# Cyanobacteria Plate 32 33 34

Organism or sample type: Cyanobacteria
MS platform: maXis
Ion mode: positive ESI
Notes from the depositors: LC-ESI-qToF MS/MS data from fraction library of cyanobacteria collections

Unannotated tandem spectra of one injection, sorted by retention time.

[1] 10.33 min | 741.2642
{"masses": [741.2678, 739.4724, 738.4951, 738.2490, 737.9935, 737.5035, 723.4869, 710.4696, 709.4700, 695.4542, 665.4440, 651.4273, 637.4080, 607.4015, 593.3865, 563.3747, 549.3602, 535.3437, 505.3355, 491.3181, 447.2899, 417.2606, 389.2531, 233.1755, 219.1590, 175.1323, 161.1180, 117.0911],
 "heights": [71, 36, 45, 43, 42, 69, 42, 44, 47, 60, 92, 100, 44, 92, 74, 64, 73, 51, 39, 82, 55, 36, 38, 45, 46, 58, 50, 74]}

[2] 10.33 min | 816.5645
{"masses": [816.5623, 814.9128, 813.5447, 795.5308, 781.5311, 709.4742, 679.4517, 665.4447, 621.4166, 607.4043, 563.3745, 549.3566, 477.2972, 447.2897, 433.2785, 389.2499, 233.1750, 231.1589, 205.1439, 186.1251, 183.0988, 179.1151, 175.1326, 173.1166, 161.1161, 157.1019, 117.0907, 115.0763],
 "heights": [100, 40, 33, 23, 24, 28, 28, 29, 39, 28, 33, 26, 21, 43, 23, 21, 29, 21, 21, 21, 20, 22, 55, 26, 39, 25, 44, 24]}

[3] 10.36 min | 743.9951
{"masses": [743.9963, 742.2542, 741.5185, 741.2657, 738.4939, 723.4857, 709.4662, 707.4667, 695.4510, 665.4432, 652.4299, 651.4302, 608.4091, 607.4006, 593.3854, 549.3608, 535.3474, 517.3311, 505.3390, 491.3190, 447.2915, 433.2770, 375.2342, 219.1576, 179.1162, 175.1321, 173.1172, 117.0916],
 "heights": [100, 42, 17, 15, 19, 15, 20, 13, 16, 21, 13, 19, 12, 30, 17, 32, 17, 12, 14, 21, 16, 13, 18, 14, 13, 23, 14, 13]}

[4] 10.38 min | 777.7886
{"masses": [777.7911, 768.5135, 753.4950, 751.4761, 709.4677, 665.4468, 651.4315, 637.4128, 607.4037, 593.3898, 563.3738, 549.3595, 526.3456, 491.3196, 447.2916, 433.2764, 389.2483, 375.2392, 331.2077, 233.1768, 175.1320, 173.1156, 161.1177, 157.1224, 147.1006, 117.0893, 115.0753, 103.0757],
 "heights": [68, 39, 49, 40, 65, 41, 45, 46, 54, 52, 64, 48, 36, 49, 52, 48, 33, 38, 46, 48, 78, 56, 100, 54, 41, 57, 45, 53]}

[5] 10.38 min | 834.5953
{"masses": [834.5973, 832.8939, 831.9162, 831.5856, 795.5466, 781.5312, 737.5005, 723.4835, 709.4698, 679.4601, 665.4452, 621.4156, 607.4024, 563.3752, 549.3575, 505.3340, 447.2935, 389.2498, 291.2159, 233.1742, 219.1607, 175.1326, 173.1181, 161.1164, 143.1053, 117.0910, 115.0758, 113.0609],
 "heights": [46, 37, 32, 39, 27, 40, 28, 44, 30, 42, 53, 37, 76, 28, 29, 44, 52, 38, 30, 57, 35, 94, 70, 47, 30, 100, 46, 32]}

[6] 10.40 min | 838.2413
{"masses": [838.2365, 836.5848, 836.2556, 835.9153, 834.5951, 781.5233, 737.5002, 723.4890, 666.4452, 665.4462, 621.4171, 619.4042, 607.4034, 563.3769, 549.3600, 505.3341, 491.3171, 448.2962, 447.2906, 389.2503, 375.2325, 233.1735, 175.1329, 173.1169, 161.1166, 117.0916, 115.0755, 103.0755],
 "heights": [100, 82, 56, 50, 22, 24, 21, 24, 25, 27, 26, 20, 32, 25, 20, 22, 19, 17, 28, 27, 18, 32, 50, 29, 24, 48, 29, 18]}

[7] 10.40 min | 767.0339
{"masses": [767.0369, 753.4976, 709.4658, 695.4550, 651.4283, 637.4113, 607.4037, 593.3829, 549.3584, 535.3420, 505.3355, 491.3137, 433.2773, 419.2630, 375.2323, 291.2203, 277.2009, 233.1752, 219.1585, 208.1363, 179.1157, 175.1330, 161.1170, 157.1185, 147.1017, 117.0910, 115.0750, 94.0693],
 "heights": [33, 46, 41, 48, 60, 36, 64, 37, 62, 38, 35, 36, 76, 39, 33, 46, 37, 54, 38, 38, 36, 100, 36, 33, 53, 67, 52, 33]}

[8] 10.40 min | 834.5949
{"masses": [834.5987, 832.8950, 831.9124, 831.5750, 781.5316, 737.5024, 723.4856, 679.4595, 666.4483, 665.4441, 621.4191, 607.4047, 563.3719, 505.3339, 447.2899, 433.2755, 277.1989, 233.1745, 219.1600, 213.1463, 175.1329, 173.1162, 161.1162, 157.1216, 157.1061, 117.0923, 115.0759, 103.0743],
 "heights": [34, 61, 34, 36, 52, 35, 43, 30, 26, 62, 78, 55, 52, 77, 56, 33, 27, 66, 27, 26, 67, 53, 41, 30, 34, 100, 39, 26]}

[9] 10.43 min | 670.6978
{"masses": [670.6976, 665.4424, 665.2089, 651.4310, 621.4177, 607.4048, 593.3878, 564.3809, 563.3737, 550.3649, 549.3615, 535.3434, 505.3354, 491.3204, 453.2908, 447.2949, 417.2589, 389.2506, 295.2045, 266.1797, 233.1762, 219.1587, 186.1255, 175.1335, 173.1167, 157.1233, 117.0910, 115.0770],
 "heights": [100, 46, 16, 24, 36, 59, 21, 22, 38, 20, 33, 22, 44, 35, 17, 34, 18, 35, 18, 18, 19, 18, 26, 23, 27, 19, 21, 17]}

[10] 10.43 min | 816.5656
{"masses": [816.5575, 814.9197, 814.5624, 814.3105, 781.5334, 767.5079, 737.4987, 709.4712, 679.4608, 665.4479, 607.4008, 593.3829, 563.3747, 549.3660, 505.3336, 447.2929, 309.2268, 233.1751, 231.1567, 215.1508, 205.1458, 201.1286, 175.1347, 173.1172, 161.1195, 117.0904, 115.0760, 97.0629],
 "heights": [100, 57, 38, 41, 41, 58, 44, 53, 59, 48, 78, 37, 69, 55, 64, 61, 33, 65, 35, 36, 42, 36, 68, 43, 54, 91, 52, 36]}

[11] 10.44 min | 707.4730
{"masses": [707.4750, 705.7328, 704.4901, 701.9861, 695.4547, 679.4640, 666.4472, 665.4448, 651.4302, 637.4159, 621.4177, 608.4081, 607.4028, 593.3864, 563.3752, 549.3599, 535.3443, 505.3335, 491.3192, 447.2939, 433.2762, 389.2498, 375.2408, 237.1596, 233.1738, 219.1580, 175.1322, 117.0909],
 "heights": [100, 19, 14, 12, 11, 12, 10, 26, 19, 10, 15, 12, 31, 18, 14, 21, 16, 20, 29, 24, 23, 12, 10, 10, 15, 10, 17, 19]}

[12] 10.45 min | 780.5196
{"masses": [780.5193, 778.7770, 778.3009, 778.0359, 777.7899, 776.5525, 773.5327, 767.5132, 743.9969, 709.4700, 696.4611, 695.4558, 679.4638, 651.4305, 608.4100, 607.4007, 604.4114, 593.3878, 549.3629, 535.3455, 505.3373, 447.2947, 233.1754, 175.1342, 173.1187, 172.1098, 161.1165, 117.0919],
 "heights": [100, 45, 48, 91, 54, 47, 39, 46, 58, 57, 43, 46, 41, 71, 46, 54, 39, 50, 40, 40, 43, 49, 61, 52, 41, 41, 52, 75]}

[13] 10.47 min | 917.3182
{"masses": [917.3177, 915.6224, 914.9594, 914.3070, 883.5997, 839.5674, 709.4766, 665.4453, 607.4024, 549.3601, 535.3458, 505.3337, 491.3185, 447.2979, 433.2792, 375.2333, 233.1748, 219.1606, 175.1341, 173.1171, 161.1177, 157.1225, 157.1036, 147.1011, 143.1076, 117.0910, 115.0765, 101.0600],
 "heights": [67, 79, 39, 72, 38, 39, 43, 60, 46, 49, 40, 34, 49, 39, 44, 48, 44, 34, 93, 73, 80, 37, 49, 52, 35, 100, 80, 33]}

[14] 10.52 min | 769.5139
{"masses": [769.5165, 767.8748, 767.7690, 767.0361, 766.7817, 766.5410, 764.0124, 762.7829, 754.4996, 753.4985, 695.4548, 665.4409, 651.4273, 607.3990, 593.3849, 563.3763, 549.3624, 535.3431, 497.3186, 491.3192, 475.3021, 447.2956, 389.2473, 219.1611, 175.1329, 147.0999, 143.1041, 117.0925],
 "heights": [100, 21, 33, 16, 17, 27, 19, 18, 17, 21, 22, 19, 21, 26, 22, 21, 34, 17, 18, 20, 15, 17, 24, 19, 29, 18, 17, 24]}

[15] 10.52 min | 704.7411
{"masses": [704.7389, 702.5938, 701.9726, 701.7236, 700.4763, 665.4423, 651.4325, 621.4175, 607.3988, 593.3845, 563.3738, 549.3585, 535.3439, 505.3342, 497.3160, 491.3180, 475.3034, 447.2943, 433.2778, 389.2507, 375.2344, 237.1586, 219.1598, 175.1320, 173.1177, 161.1167, 117.0922, 115.0751],
 "heights": [42, 60, 37, 57, 35, 75, 76, 38, 100, 79, 61, 60, 49, 64, 36, 86, 34, 79, 56, 46, 35, 41, 39, 53, 46, 33, 92, 38]}

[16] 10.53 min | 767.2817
{"masses": [767.2844, 763.7716, 763.5193, 762.5253, 753.4968, 723.4846, 709.4689, 695.4528, 665.4415, 651.4275, 637.4133, 621.4171, 607.4017, 593.3889, 579.3763, 563.3690, 549.3571, 535.3478, 505.3328, 491.3156, 477.3031, 433.2776, 175.1328, 173.1184, 172.1072, 161.1163, 117.0913, 115.0752],
 "heights": [43, 44, 40, 55, 58, 42, 47, 69, 55, 54, 56, 43, 60, 66, 40, 37, 51, 62, 44, 39, 44, 42, 92, 53, 39, 46, 100, 54]}

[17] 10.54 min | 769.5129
{"masses": [769.5164, 767.8692, 767.7717, 767.5187, 767.0330, 766.7792, 766.5323, 753.4961, 723.4867, 709.4702, 695.4518, 665.4450, 651.4290, 637.4137, 607.4000, 593.3864, 563.3772, 549.3588, 535.3477, 505.3340, 491.3195, 475.3051, 447.2953, 433.2808, 233.1733, 175.1327, 173.1177, 117.0907],
 "heights": [100, 10, 27, 14, 16, 12, 12, 11, 12, 13, 15, 12, 22, 10, 14, 9, 10, 15, 15, 9, 12, 10, 11, 13, 10, 11, 11, 14]}

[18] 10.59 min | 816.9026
{"masses": [816.9074, 815.2556, 814.9128, 811.5429, 723.4834, 709.4703, 679.4568, 665.4391, 651.4305, 621.4216, 607.4016, 591.4932, 583.4095, 447.2947, 425.3148, 390.2579, 291.2157, 244.1657, 233.1783, 231.1583, 175.1333, 173.1162, 161.1167, 143.1065, 117.0911, 115.0754, 103.0743, 101.0597],
 "heights": [100, 33, 35, 32, 35, 34, 44, 31, 34, 47, 40, 34, 31, 60, 30, 32, 37, 41, 36, 32, 80, 62, 30, 38, 99, 34, 44, 30]}

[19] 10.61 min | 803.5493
{"masses": [803.5500, 801.8943, 801.2394, 800.9127, 800.5776, 796.5523, 795.5422, 781.5222, 737.5030, 723.4870, 680.4618, 679.4603, 665.4432, 651.4283, 622.4204, 621.4185, 607.3986, 593.3918, 563.3735, 505.3355, 491.3173, 447.2921, 389.2517, 175.1328, 161.1162, 143.1060, 117.0901, 103.0749],
 "heights": [100, 59, 14, 11, 13, 11, 11, 19, 14, 12, 12, 19, 14, 14, 10, 26, 18, 10, 19, 24, 11, 19, 15, 14, 12, 10, 17, 13]}

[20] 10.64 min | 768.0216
{"masses": [768.0207, 764.0152, 762.5253, 754.4958, 753.4931, 723.4836, 709.4653, 696.4610, 695.4562, 679.4565, 665.4428, 651.4307, 607.4037, 593.3863, 549.3593, 535.3468, 505.3333, 491.3174, 475.3014, 447.2899, 434.2799, 433.2763, 389.2486, 233.1754, 161.1166, 143.1075, 117.0921, 103.0777],
 "heights": [100, 27, 24, 23, 27, 22, 36, 17, 30, 16, 22, 38, 31, 36, 39, 25, 20, 23, 17, 24, 17, 28, 21, 23, 17, 18, 23, 19]}

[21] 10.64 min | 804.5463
{"masses": [804.5503, 802.8948, 802.5610, 802.2295, 802.0800, 801.8930, 781.5295, 723.4820, 709.4664, 679.4553, 665.4408, 621.4132, 607.4056, 563.3790, 549.3589, 505.3340, 447.2895, 433.2793, 389.2492, 331.2095, 266.1815, 186.1230, 175.1329, 173.1167, 161.1151, 157.1020, 117.0910, 115.0766],
 "heights": [100, 28, 61, 69, 16, 64, 24, 22, 17, 17, 23, 30, 25, 25, 21, 24, 25, 13, 15, 13, 14, 18, 29, 21, 17, 13, 20, 16]}

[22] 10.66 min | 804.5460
{"masses": [804.5467, 802.8958, 802.5616, 802.2244, 801.8927, 801.2501, 799.0471, 796.5520, 795.5482, 737.5063, 723.4838, 709.4704, 679.4594, 677.4454, 621.4168, 607.3973, 593.3877, 563.3766, 549.3619, 535.3480, 505.3340, 447.2915, 389.2510, 233.1750, 205.1440, 175.1335, 173.1169, 117.0900],
 "heights": [100, 42, 51, 68, 67, 19, 17, 18, 19, 15, 34, 18, 23, 21, 20, 22, 14, 27, 23, 15, 24, 26, 22, 27, 18, 26, 19, 28]}

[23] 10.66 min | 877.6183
{"masses": [877.6203, 781.5293, 768.5100, 767.5157, 723.4839, 709.4724, 679.4620, 665.4440, 651.4277, 621.4165, 607.4018, 563.3767, 549.3639, 505.3337, 491.3197, 447.2913, 389.2496, 233.1757, 231.1597, 179.1149, 175.1324, 173.1167, 161.1170, 157.1199, 117.0908, 115.0742, 113.0597, 103.0765],
 "heights": [35, 31, 34, 30, 42, 37, 40, 29, 29, 43, 49, 44, 40, 30, 38, 50, 47, 50, 36, 34, 72, 75, 66, 28, 100, 49, 36, 34]}

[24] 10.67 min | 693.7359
{"masses": [693.7265, 690.4692, 679.4594, 666.4482, 665.4407, 651.4271, 621.4182, 607.4011, 593.3845, 563.3716, 550.3667, 549.3619, 540.3527, 535.3458, 505.3314, 492.3216, 491.3185, 447.2944, 433.2754, 389.2524, 371.2340, 244.1653, 243.1592, 208.1363, 175.1306, 161.1180, 117.0912, 101.0596],
 "heights": [32, 33, 47, 36, 90, 87, 45, 88, 41, 100, 47, 86, 37, 32, 90, 38, 70, 51, 57, 43, 34, 33, 39, 36, 61, 35, 85, 36]}

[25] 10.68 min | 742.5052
{"masses": [742.5062, 738.2446, 709.4674, 695.4540, 665.4423, 651.4323, 637.4128, 621.4163, 607.4049, 563.3746, 549.3622, 505.3361, 491.3174, 477.3031, 447.2934, 433.2784, 419.2636, 233.1726, 219.1592, 208.1371, 205.1423, 175.1337, 173.1166, 161.1156, 147.1035, 117.0910, 115.0764, 103.0762],
 "heights": [100, 36, 54, 59, 59, 38, 37, 37, 49, 36, 40, 50, 34, 45, 35, 44, 31, 31, 30, 52, 36, 40, 35, 45, 30, 43, 39, 36]}

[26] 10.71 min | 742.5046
{"masses": [742.5104, 739.0113, 738.4978, 738.2472, 723.4857, 709.4633, 695.4526, 681.4390, 665.4470, 651.4306, 622.4195, 621.4216, 607.4042, 593.3834, 570.3672, 563.3797, 549.3581, 535.3458, 521.3356, 505.3363, 491.3162, 468.3026, 233.1737, 219.1581, 175.1339, 173.1175, 117.0923, 115.0763],
 "heights": [96, 37, 49, 48, 66, 64, 48, 41, 59, 100, 39, 38, 97, 58, 41, 75, 90, 72, 37, 48, 68, 39, 38, 44, 52, 64, 62, 47]}

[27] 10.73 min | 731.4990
{"masses": [731.4991, 727.4919, 727.2420, 726.0034, 723.4831, 709.4692, 695.4542, 665.4463, 651.4272, 637.4147, 621.4146, 607.3992, 594.3950, 593.3858, 563.3772, 549.3607, 535.3444, 505.3335, 491.3195, 447.2926, 433.2781, 389.2509, 375.2382, 219.1599, 179.1167, 173.1189, 161.1170, 117.0915],
 "heights": [100, 21, 18, 21, 25, 33, 28, 33, 44, 19, 20, 53, 19, 31, 18, 41, 32, 25, 32, 19, 32, 23, 21, 26, 22, 18, 18, 23]}

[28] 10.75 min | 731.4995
{"masses": [731.5035, 727.9998, 727.2429, 726.0040, 723.4848, 710.4728, 709.4708, 695.4551, 665.4407, 651.4340, 637.4086, 621.4154, 608.4080, 607.4014, 593.3884, 563.3751, 549.3604, 535.3468, 505.3330, 491.3196, 477.3058, 447.2933, 389.2505, 219.1588, 175.1326, 161.1187, 117.0913, 115.0759],
 "heights": [100, 18, 20, 23, 28, 16, 35, 21, 27, 37, 19, 23, 15, 44, 28, 18, 30, 33, 31, 25, 19, 33, 26, 20, 25, 15, 20, 18]}

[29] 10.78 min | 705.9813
{"masses": [705.9869, 701.7288, 700.4867, 679.4595, 665.4428, 651.4327, 621.4193, 619.3999, 607.3992, 606.3956, 593.3884, 563.3704, 549.3589, 505.3341, 491.3209, 477.3034, 475.3052, 448.3006, 447.2937, 433.2787, 389.2517, 331.2066, 179.1149, 175.1344, 173.1177, 161.1191, 117.0929, 115.0769],
 "heights": [100, 35, 36, 39, 59, 35, 36, 36, 60, 36, 49, 80, 59, 66, 38, 38, 37, 37, 73, 51, 58, 35, 42, 36, 52, 37, 41, 37]}

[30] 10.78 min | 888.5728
{"masses": [888.5717, 886.9366, 886.6033, 886.2681, 885.9508, 885.6141, 885.2834, 884.9493, 884.6122, 839.5651, 837.5635, 781.5276, 723.4852, 679.4586, 610.2747, 609.2708, 608.2614, 607.4012, 592.2624, 591.2590, 563.3773, 559.2361, 549.3622, 549.2468, 532.2407, 531.2396, 491.3199, 447.2921],
 "heights": [28, 78, 100, 52, 11, 15, 15, 19, 14, 5, 5, 5, 6, 5, 6, 15, 5, 5, 14, 38, 5, 10, 5, 8, 5, 14, 5, 5]}

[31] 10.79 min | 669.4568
{"masses": [667.4305, 665.4456, 621.4202, 608.3986, 607.4011, 563.3748, 561.3616, 549.3596, 535.3397, 505.3350, 504.3220, 491.3170, 447.2958, 433.2806, 376.2429, 375.2347, 331.2086, 302.2048, 295.6965, 273.1863, 244.1658, 233.1742, 219.1670, 215.1442, 208.1326, 175.1309, 173.1185, 157.1055],
 "heights": [38, 58, 62, 34, 72, 49, 36, 73, 42, 73, 39, 51, 100, 58, 55, 56, 36, 36, 35, 34, 39, 35, 37, 41, 37, 52, 64, 43]}

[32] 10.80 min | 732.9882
{"masses": [732.9908, 731.2506, 730.7560, 730.5154, 730.2529, 727.4919, 727.2403, 726.2560, 725.9989, 723.4836, 709.4694, 695.4548, 665.4432, 652.4323, 651.4289, 607.4017, 593.3853, 563.3738, 549.3591, 535.3468, 505.3313, 491.3178, 447.2928, 433.2771, 179.1164, 175.1333, 117.0917, 115.0752],
 "heights": [100, 23, 8, 10, 8, 9, 13, 10, 8, 12, 19, 11, 18, 9, 19, 15, 17, 11, 18, 9, 13, 13, 11, 12, 9, 10, 17, 9]}

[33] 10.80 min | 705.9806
{"masses": [705.9830, 700.4816, 695.4455, 679.4581, 665.4448, 651.4261, 621.4172, 619.4102, 564.3823, 563.3766, 561.3657, 549.3600, 535.3463, 505.3316, 491.3200, 475.3015, 447.2933, 433.2756, 395.2471, 389.2523, 266.1788, 233.1732, 219.1612, 186.1225, 175.1304, 172.1083, 117.0911, 115.0760],
 "heights": [100, 61, 41, 38, 87, 42, 50, 51, 49, 65, 38, 63, 81, 71, 55, 40, 76, 47, 38, 42, 44, 67, 66, 47, 64, 38, 68, 46]}

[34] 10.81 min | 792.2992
{"masses": [792.3015, 789.8787, 789.5375, 789.2851, 789.1985, 788.8686, 767.5046, 753.4965, 723.4832, 709.4647, 695.4495, 665.4431, 652.4305, 651.4328, 607.4025, 593.3835, 563.3815, 549.3602, 535.3431, 491.3175, 459.2926, 389.2503, 175.1341, 161.1149, 157.1199, 117.0920, 115.0768, 103.0737],
 "heights": [43, 77, 79, 34, 100, 97, 48, 32, 31, 42, 42, 45, 34, 57, 48, 30, 43, 39, 31, 41, 30, 45, 53, 46, 30, 36, 59, 34]}

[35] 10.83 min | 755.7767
{"masses": [753.5461, 753.2490, 753.0158, 752.7599, 723.4805, 709.4728, 666.4465, 665.4436, 651.4296, 637.4225, 608.4070, 607.4030, 605.3901, 593.3853, 563.3773, 549.3615, 535.3472, 526.3422, 491.3185, 477.3042, 375.2395, 233.1765, 219.1576, 175.1324, 173.1169, 161.1169, 147.1011, 117.0911],
 "heights": [100, 35, 25, 27, 41, 45, 25, 46, 73, 29, 35, 62, 25, 45, 47, 78, 45, 34, 25, 33, 36, 28, 30, 50, 48, 47, 28, 51]}

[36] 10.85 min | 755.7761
{"masses": [755.7711, 753.5435, 753.0128, 752.5200, 723.4883, 709.4717, 695.4510, 665.4421, 651.4297, 637.4136, 607.3995, 593.3853, 563.3751, 562.3635, 550.3690, 549.3602, 547.3585, 535.3448, 505.3323, 491.3171, 447.2892, 433.2768, 389.2501, 375.2366, 219.1600, 175.1338, 161.1171, 117.0916],
 "heights": [53, 79, 61, 36, 44, 60, 57, 45, 100, 36, 67, 63, 41, 39, 33, 92, 35, 59, 37, 43, 61, 42, 51, 41, 62, 54, 76, 48]}

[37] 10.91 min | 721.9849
{"masses": [721.9791, 720.2361, 716.4914, 716.2349, 709.4730, 707.4537, 707.2026, 695.4470, 666.4445, 665.4423, 651.4252, 621.4203, 607.4018, 563.3752, 549.3620, 535.3439, 505.3294, 491.3177, 447.2895, 433.2765, 233.1749, 231.1581, 205.1413, 175.1339, 161.1170, 117.0908, 115.0741, 113.0598],
 "heights": [100, 20, 19, 18, 28, 21, 16, 16, 19, 22, 30, 23, 30, 30, 24, 20, 25, 23, 25, 28, 18, 20, 20, 29, 17, 33, 30, 16]}

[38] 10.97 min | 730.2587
{"masses": [730.2620, 727.2456, 726.9958, 726.0027, 724.4937, 723.4814, 709.4697, 695.4545, 665.4417, 651.4308, 613.3939, 608.4022, 607.4023, 593.3854, 584.8835, 563.3755, 549.3631, 505.3346, 491.3174, 477.3025, 447.2933, 433.2758, 389.2535, 375.2336, 233.1755, 175.1331, 173.1176, 117.0912],
 "heights": [62, 51, 48, 46, 43, 44, 55, 61, 54, 68, 44, 50, 100, 53, 42, 61, 60, 94, 78, 49, 50, 52, 60, 45, 44, 79, 45, 50]}

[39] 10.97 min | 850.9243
{"masses": [850.9293, 849.2676, 806.2889, 723.4912, 665.4481, 651.4246, 621.4164, 619.3975, 607.3994, 563.3823, 535.3475, 505.3360, 447.2972, 389.2502, 349.2567, 291.2156, 251.1787, 244.1651, 233.1743, 186.1236, 175.1327, 173.1180, 161.1178, 147.1002, 143.1069, 131.0697, 117.0920, 115.0761],
 "heights": [100, 44, 31, 49, 28, 28, 31, 35, 40, 34, 27, 52, 32, 35, 27, 34, 27, 27, 58, 41, 56, 54, 64, 27, 30, 31, 45, 74]}

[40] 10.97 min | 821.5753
{"masses": [821.5770, 819.9202, 819.5782, 818.8912, 818.5541, 818.2153, 795.5393, 781.5240, 737.5004, 709.4754, 679.4546, 665.4435, 651.4254, 621.4142, 593.3875, 563.3713, 549.3594, 505.3326, 447.2900, 389.2513, 331.2121, 233.1742, 219.1593, 175.1332, 173.1182, 161.1168, 117.0911, 115.0743],
 "heights": [100, 31, 50, 58, 67, 47, 34, 32, 33, 31, 55, 44, 34, 44, 43, 36, 33, 37, 57, 52, 40, 85, 35, 51, 30, 69, 61, 67]}

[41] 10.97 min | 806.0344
{"masses": [806.0369, 804.3051, 804.2078, 803.8782, 803.5484, 803.0514, 802.5630, 802.2299, 801.8943, 781.5212, 753.4938, 737.4978, 723.4919, 679.4608, 665.4489, 651.4207, 623.3906, 593.3858, 549.3625, 505.3314, 491.3198, 433.2792, 389.2506, 186.1228, 179.1154, 175.1326, 117.0909, 115.0757],
 "heights": [56, 24, 100, 78, 95, 16, 26, 22, 22, 14, 16, 14, 15, 14, 21, 14, 16, 32, 21, 20, 18, 14, 17, 14, 15, 33, 15, 16]}

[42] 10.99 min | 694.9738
{"masses": [694.9797, 690.7188, 679.4593, 665.4432, 652.4305, 651.4280, 621.4164, 619.3994, 607.4025, 593.3877, 564.3750, 563.3763, 549.3585, 535.3448, 505.3362, 491.3207, 477.3026, 448.2952, 447.2915, 433.2764, 424.2699, 389.2534, 313.1950, 266.1768, 244.1637, 233.1733, 175.1328, 157.1209],
 "heights": [59, 48, 41, 60, 33, 41, 29, 39, 100, 60, 29, 35, 79, 42, 76, 35, 31, 35, 42, 40, 42, 41, 29, 28, 36, 32, 32, 31]}

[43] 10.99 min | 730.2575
{"masses": [730.2593, 727.2503, 725.9954, 723.4833, 709.4672, 695.4537, 665.4421, 651.4289, 621.4167, 607.4032, 594.3862, 593.3878, 563.3740, 561.3615, 549.3585, 535.3411, 533.3431, 505.3332, 491.3204, 475.3093, 447.2914, 433.2776, 375.2382, 233.1758, 175.1321, 173.1174, 161.1178, 117.0907],
 "heights": [46, 31, 34, 61, 79, 40, 73, 55, 34, 80, 31, 58, 64, 31, 100, 56, 34, 95, 70, 31, 65, 42, 32, 31, 46, 30, 37, 41]}

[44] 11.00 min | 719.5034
{"masses": [719.5024, 717.9782, 716.2343, 715.9899, 709.4701, 665.4457, 651.4307, 607.4017, 593.3828, 563.3726, 549.3621, 535.3473, 505.3332, 491.3167, 477.3027, 453.2928, 447.2915, 433.2760, 417.2674, 389.2508, 266.1770, 237.1579, 233.1760, 179.1156, 175.1346, 173.1161, 161.1162, 117.0912],
 "heights": [39, 44, 60, 41, 49, 57, 46, 100, 86, 49, 89, 52, 69, 63, 38, 40, 70, 51, 54, 53, 41, 52, 41, 57, 62, 45, 41, 40]}

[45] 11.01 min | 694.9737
{"masses": [694.9735, 690.7167, 680.4625, 679.4604, 677.4385, 665.4455, 651.4263, 621.4192, 607.4019, 593.3820, 563.3778, 550.3696, 549.3615, 540.8535, 535.3432, 505.3333, 491.3197, 448.2978, 447.2916, 446.2805, 433.2774, 389.2529, 219.1597, 208.1361, 186.1222, 179.1161, 175.1338, 117.0901],
 "heights": [100, 50, 31, 29, 31, 69, 55, 37, 93, 34, 82, 30, 86, 27, 38, 53, 51, 33, 89, 30, 43, 37, 38, 32, 30, 31, 31, 38]}

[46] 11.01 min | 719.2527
{"masses": [719.2469, 716.2296, 709.4686, 666.4472, 665.4427, 651.4275, 638.4128, 621.4142, 607.4009, 593.3854, 563.3732, 550.3589, 549.3606, 505.3300, 504.3272, 492.3199, 491.3206, 447.2899, 433.2788, 237.1593, 219.1607, 215.1465, 186.1244, 175.1321, 173.1184, 117.0899, 115.0747, 103.0764],
 "heights": [46, 50, 84, 48, 81, 67, 45, 54, 90, 66, 74, 48, 92, 70, 68, 44, 100, 46, 80, 46, 70, 49, 57, 78, 46, 72, 44, 55]}

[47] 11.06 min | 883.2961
{"masses": [883.2956, 870.5638, 869.5594, 839.5690, 795.5574, 781.5266, 709.4686, 679.4604, 665.4438, 651.4291, 621.4149, 610.2770, 609.2698, 608.2652, 607.4028, 592.2611, 591.2609, 563.3790, 559.2319, 549.3593, 549.2495, 531.2374, 447.2936, 233.1754, 175.1317, 161.1166, 117.0912, 115.0769],
 "heights": [10, 5, 10, 6, 5, 6, 5, 4, 5, 4, 7, 7, 41, 11, 4, 11, 100, 7, 4, 6, 6, 6, 6, 8, 8, 5, 8, 6]}

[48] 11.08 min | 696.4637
{"masses": [696.4658, 694.7293, 691.2234, 679.4598, 666.4525, 665.4447, 652.4296, 651.4312, 622.4209, 621.4179, 608.4077, 607.4026, 564.3815, 563.3757, 550.3625, 549.3604, 535.3441, 505.3346, 504.3235, 491.3188, 477.3040, 447.2915, 433.2791, 215.1441, 175.1337, 173.1177, 161.1178, 117.0908],
 "heights": [100, 15, 13, 11, 15, 25, 11, 23, 13, 15, 12, 26, 14, 18, 11, 17, 12, 24, 12, 19, 11, 19, 19, 14, 20, 10, 16, 19]}

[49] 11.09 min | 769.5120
{"masses": [769.5137, 767.7647, 767.5248, 767.2794, 766.7768, 764.0089, 753.4982, 739.4838, 732.4890, 709.4795, 679.4509, 651.4273, 637.4108, 621.4232, 607.3987, 593.3826, 563.3752, 549.3596, 505.3373, 491.3165, 477.3019, 447.2929, 433.2778, 389.2495, 233.1734, 219.1578, 175.1328, 161.1165],
 "heights": [100, 29, 13, 22, 13, 16, 24, 14, 19, 18, 14, 14, 14, 17, 22, 18, 15, 27, 13, 18, 20, 21, 12, 15, 12, 14, 23, 15]}

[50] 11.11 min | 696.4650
{"masses": [696.4667, 694.7260, 690.7184, 679.4642, 665.4440, 651.4314, 621.4169, 619.4030, 608.4041, 607.4030, 593.3867, 563.3765, 562.3709, 549.3628, 505.3339, 491.3193, 460.2947, 447.2964, 433.2774, 389.2495, 295.2054, 273.1823, 237.1579, 208.1357, 186.1223, 175.1324, 117.0914, 115.0748],
 "heights": [100, 20, 11, 12, 18, 19, 17, 11, 9, 23, 12, 25, 10, 27, 23, 17, 10, 22, 19, 13, 9, 9, 9, 14, 11, 19, 9, 12]}

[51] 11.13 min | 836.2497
{"masses": [836.2486, 834.5967, 834.2593, 833.2175, 832.8998, 832.0468, 831.8104, 795.5331, 795.0339, 794.7747, 781.5223, 738.5067, 737.4957, 723.4865, 679.4619, 665.4474, 621.4181, 607.4020, 564.3807, 563.3721, 505.3321, 447.2938, 389.2516, 313.1961, 233.1766, 175.1329, 157.1023, 117.0903],
 "heights": [100, 23, 33, 18, 18, 17, 16, 22, 21, 20, 20, 16, 15, 25, 33, 25, 39, 16, 21, 25, 27, 29, 22, 18, 23, 29, 17, 30]}
